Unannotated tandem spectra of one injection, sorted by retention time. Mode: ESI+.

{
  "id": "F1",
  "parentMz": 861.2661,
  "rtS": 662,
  "m_z": [861.2645, 845.3650, 844.7668, 842.5602, 842.0726, 841.8253, 841.5756, 841.3300, 841.0831, 836.3642, 420.8882, 265.9584, 226.9501, 216.9227, 90.9767],
  "RelativeIntensity": [999, 19, 28, 21, 26, 31, 67, 45, 26, 18, 18, 34, 81, 32, 33]
}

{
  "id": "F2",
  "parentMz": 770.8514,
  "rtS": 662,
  "m_z": [768.5098, 768.0173, 754.3083, 753.8993, 430.9149, 362.9268, 294.9377, 265.9604, 227.9549, 226.9517, 158.9646],
  "RelativeIntensity": [36, 34, 60, 37, 121, 168, 81, 48, 55, 999, 136]
}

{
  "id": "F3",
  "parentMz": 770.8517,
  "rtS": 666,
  "m_z": [762.9163, 753.9026, 430.9123, 362.9256, 294.9387, 226.9519, 158.9651, 90.9787],
  "RelativeIntensity": [44, 36, 119, 187, 78, 999, 112, 35]
}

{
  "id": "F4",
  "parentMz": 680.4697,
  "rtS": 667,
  "m_z": [680.4655, 677.8477, 677.6270, 677.4626, 666.7081, 366.1396, 365.1358, 338.1095, 337.1045, 226.9509, 216.9225, 158.9619, 135.0015, 90.9773],
  "RelativeIntensity": [801, 69, 76, 127, 56, 295, 999, 84, 681, 261, 56, 98, 76, 56]
}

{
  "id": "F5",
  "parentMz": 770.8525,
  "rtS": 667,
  "m_z": [767.5259, 754.1123, 753.9072, 430.9128, 362.9265, 294.9399, 227.9539, 226.9516, 158.9635],
  "RelativeIntensity": [37, 42, 55, 106, 228, 64, 33, 999, 132]
}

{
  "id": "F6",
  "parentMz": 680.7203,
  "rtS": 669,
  "m_z": [680.7191, 678.4651, 678.0490, 677.8565, 677.5988, 677.4694, 666.4608, 366.1417, 365.1351, 338.0984, 337.1057, 270.9797, 226.9544, 216.9226, 158.9666, 129.9891],
  "RelativeIntensity": [662, 57, 57, 73, 42, 68, 74, 153, 999, 55, 480, 58, 128, 45, 42, 58]
}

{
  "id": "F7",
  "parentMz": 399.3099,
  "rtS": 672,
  "m_z": [399.3078, 397.2892, 129.9871, 90.9775],
  "RelativeIntensity": [999, 58, 230, 42]
}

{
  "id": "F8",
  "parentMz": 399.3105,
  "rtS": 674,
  "m_z": [399.3089, 397.2882, 129.9868, 90.9795],
  "RelativeIntensity": [999, 34, 199, 69]
}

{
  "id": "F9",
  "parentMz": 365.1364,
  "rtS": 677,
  "m_z": [365.1356, 243.0995, 226.9512, 158.9655, 129.9897, 90.9771],
  "RelativeIntensity": [694, 50, 235, 679, 31, 999]
}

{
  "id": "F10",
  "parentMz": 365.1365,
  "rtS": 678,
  "m_z": [365.1363, 243.0994, 226.9514, 158.9644, 90.9771],
  "RelativeIntensity": [809, 53, 297, 636, 999]
}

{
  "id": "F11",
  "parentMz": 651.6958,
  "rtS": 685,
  "m_z": [651.6971, 649.4499, 362.9315, 338.1097, 337.1059, 266.2876, 243.9408, 242.9286, 227.9535, 226.9515, 159.9678, 158.9644],
  "RelativeIntensity": [860, 39, 48, 213, 999, 62, 134, 76, 36, 357, 42, 138]
}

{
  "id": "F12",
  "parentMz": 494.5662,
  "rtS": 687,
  "m_z": [494.5669, 270.3174, 242.2824, 226.9515, 158.9659, 90.9771],
  "RelativeIntensity": [999, 25, 11, 77, 135, 51]
}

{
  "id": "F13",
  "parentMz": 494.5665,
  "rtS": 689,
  "m_z": [494.5672, 242.2829, 226.9527, 158.9638, 90.9777],
  "RelativeIntensity": [999, 14, 103, 140, 91]
}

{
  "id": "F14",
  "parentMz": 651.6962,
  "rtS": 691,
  "m_z": [651.6957, 649.4431, 338.1071, 337.1052, 266.2853, 243.9418, 242.9278, 226.9525, 158.9644, 107.9658, 90.9769],
  "RelativeIntensity": [595, 35, 248, 999, 30, 111, 47, 343, 176, 35, 36]
}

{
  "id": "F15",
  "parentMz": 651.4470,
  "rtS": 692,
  "m_z": [651.4449, 649.4393, 338.1093, 337.1064, 243.9403, 226.9520, 158.9641, 129.9876, 90.9768],
  "RelativeIntensity": [483, 46, 279, 999, 125, 267, 125, 41, 33]
}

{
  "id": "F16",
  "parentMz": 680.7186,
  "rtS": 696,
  "m_z": [680.7192, 678.0625, 677.6664, 677.5932, 666.7046, 666.4529, 666.1998, 367.1416, 366.1422, 366.1075, 365.1361, 338.1086, 337.1047, 270.9779, 226.9529, 158.9628, 135.0049, 90.9790],
  "RelativeIntensity": [999, 39, 40, 37, 35, 39, 49, 25, 119, 27, 673, 74, 300, 27, 117, 74, 75, 39]
}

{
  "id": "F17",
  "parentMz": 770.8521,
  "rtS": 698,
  "m_z": [768.9238, 768.7165, 759.9200, 754.3245, 754.1028, 753.9017, 753.7086, 745.0970, 498.8983, 430.9146, 362.9249, 294.9385, 265.9630, 226.9523, 158.9636, 90.9775],
  "RelativeIntensity": [31, 39, 35, 33, 54, 51, 74, 37, 35, 140, 209, 84, 34, 999, 168, 69]
}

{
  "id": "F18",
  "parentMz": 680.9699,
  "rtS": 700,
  "m_z": [680.9697, 679.4543, 678.2748, 677.8521, 677.6637, 666.4486, 666.2085, 367.1417, 366.1405, 365.1364, 338.1133, 337.1041, 270.9751, 226.9532, 158.9677, 90.9776],
  "RelativeIntensity": [946, 57, 36, 58, 47, 60, 131, 48, 177, 999, 77, 419, 47, 98, 106, 38]
}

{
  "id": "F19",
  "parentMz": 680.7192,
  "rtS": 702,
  "m_z": [680.7181, 678.6563, 678.5927, 677.6523, 677.6004, 677.4687, 666.2097, 665.9590, 367.1406, 366.1393, 365.1375, 365.0820, 338.1104, 337.1053, 270.9809, 226.9519, 158.9645, 135.0037],
  "RelativeIntensity": [999, 37, 32, 60, 43, 59, 39, 31, 31, 139, 807, 38, 61, 508, 37, 108, 47, 81]
}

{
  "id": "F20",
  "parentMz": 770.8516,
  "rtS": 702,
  "m_z": [754.1061, 753.9104, 753.6997, 498.9002, 430.9149, 362.9264, 294.9390, 265.9651, 228.9557, 227.9552, 226.9510, 158.9647, 90.9779],
  "RelativeIntensity": [45, 56, 31, 36, 132, 229, 57, 53, 31, 41, 999, 165, 33]
}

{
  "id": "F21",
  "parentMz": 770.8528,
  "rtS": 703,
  "m_z": [754.1056, 753.9023, 753.6987, 430.9169, 362.9263, 294.9399, 265.9641, 227.9554, 226.9519, 158.9632, 90.9765],
  "RelativeIntensity": [37, 57, 57, 100, 205, 64, 44, 59, 999, 165, 35]
}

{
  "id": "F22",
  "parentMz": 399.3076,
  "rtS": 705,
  "m_z": [399.3089, 397.2926, 226.9529, 129.9877, 90.9783, 85.9989],
  "RelativeIntensity": [999, 33, 31, 264, 110, 31]
}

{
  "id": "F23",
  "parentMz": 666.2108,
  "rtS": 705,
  "m_z": [666.2097, 664.4719, 663.4641, 651.6867, 651.4525, 430.9091, 362.9285, 282.2760, 265.9606, 243.9402, 226.9514, 216.9212, 158.9653, 129.9871, 120.9892, 90.9766],
  "RelativeIntensity": [961, 107, 310, 49, 50, 62, 93, 67, 104, 47, 999, 48, 400, 70, 64, 66]
}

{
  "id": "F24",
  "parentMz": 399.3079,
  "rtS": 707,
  "m_z": [399.3081, 226.9473, 158.9674, 129.9890, 90.9780],
  "RelativeIntensity": [999, 49, 56, 296, 59]
}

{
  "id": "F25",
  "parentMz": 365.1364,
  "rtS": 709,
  "m_z": [365.1379, 363.2163, 226.9515, 158.9647, 90.9776],
  "RelativeIntensity": [719, 31, 221, 661, 999]
}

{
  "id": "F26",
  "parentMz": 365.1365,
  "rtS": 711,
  "m_z": [365.1364, 243.0995, 226.9526, 158.9644, 90.9774],
  "RelativeIntensity": [689, 51, 279, 639, 999]
}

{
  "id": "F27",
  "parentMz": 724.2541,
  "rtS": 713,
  "m_z": [724.2496, 710.2518, 709.7365, 709.5046, 707.0869, 706.8858, 698.2834, 689.4766, 265.9617, 226.9519, 158.9644, 129.9896],
  "RelativeIntensity": [999, 121, 211, 87, 98, 117, 89, 76, 117, 554, 310, 104]
}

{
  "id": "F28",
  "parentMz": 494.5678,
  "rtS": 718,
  "m_z": [494.5677, 270.3170, 242.2862, 226.9514, 158.9654, 90.9782],
  "RelativeIntensity": [999, 19, 12, 115, 202, 110]
}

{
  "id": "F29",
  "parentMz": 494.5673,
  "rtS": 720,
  "m_z": [494.5670, 270.3170, 242.2851, 226.9507, 158.9646, 90.9776],
  "RelativeIntensity": [999, 11, 18, 115, 173, 134]
}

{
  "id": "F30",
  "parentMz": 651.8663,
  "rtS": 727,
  "m_z": [348.8981, 338.1088, 337.1054, 330.8891, 243.9418, 226.9511, 175.9559, 158.9632, 90.9767],
  "RelativeIntensity": [46, 263, 999, 31, 91, 367, 53, 235, 59]
}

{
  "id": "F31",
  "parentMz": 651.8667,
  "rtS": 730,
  "m_z": [338.1085, 337.1044, 243.9428, 226.9512, 175.9558, 158.9656, 107.9684, 90.9775],
  "RelativeIntensity": [156, 999, 107, 338, 35, 135, 36, 72]
}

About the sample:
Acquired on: impact
Method: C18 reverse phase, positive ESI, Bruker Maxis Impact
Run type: blank
Dataset: SEED Grants - - Fecal
MassIVE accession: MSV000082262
